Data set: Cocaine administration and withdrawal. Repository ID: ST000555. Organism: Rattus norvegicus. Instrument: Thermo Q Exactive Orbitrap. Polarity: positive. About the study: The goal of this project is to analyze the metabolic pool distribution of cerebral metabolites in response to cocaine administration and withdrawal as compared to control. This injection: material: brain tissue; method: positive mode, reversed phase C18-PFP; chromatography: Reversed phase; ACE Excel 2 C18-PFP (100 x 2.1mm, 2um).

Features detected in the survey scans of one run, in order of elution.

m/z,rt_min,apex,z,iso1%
570.6,4.69,3.2e4,-,-
566.5,4.69,2.4e4,-,-
727.1,4.69,2.4e4,-,-
577.4,4.70,6.5e4,-,-
575.2,4.70,5.4e4,-,-
658.8,4.70,2.6e4,-,-
587.4,4.70,6.3e4,-,-
580.3,4.70,4.5e4,-,-
576.7,4.70,4.5e4,-,-
594.2,4.70,4.3e4,-,-
585.6,4.70,3.7e4,-,-
581.1,4.70,3.4e4,-,-
600.0,4.70,3.4e4,-,-
592.9,4.70,3.2e4,-,-
595.9,4.70,3.0e4,-,-
242.3,4.71,1.1e5,-,-
599.4,4.71,4.3e4,-,-
749.6,4.71,3.9e4,-,-
586.5,4.71,3.5e4,-,-
589.3,4.71,3.1e4,-,-
204.9,4.72,5.2e4,-,-
607.1,4.72,4.8e4,-,-
614.0,4.72,4.7e4,-,-
610.3,4.72,4.3e4,-,-
204.1,4.72,3.9e4,-,-
605.1,4.72,3.2e4,-,-
516.2,4.72,2.8e4,-,-
598.0,4.72,2.7e4,-,-
203.0,4.72,2.4e4,-,-
193.5,4.72,2.4e4,-,-
255.3,4.73,7.3e4,-,-
934.0,4.73,6.2e4,-,-
611.9,4.73,6.0e4,1,63
621.2,4.73,5.2e4,-,-
603.5,4.73,5.2e4,-,-
316.2,4.73,3.3e4,-,-
601.7,4.73,2.4e4,-,-
261.2,4.73,6.2e4,1,21
615.4,4.73,4.9e4,-,-
520.0,4.73,4.3e4,-,-
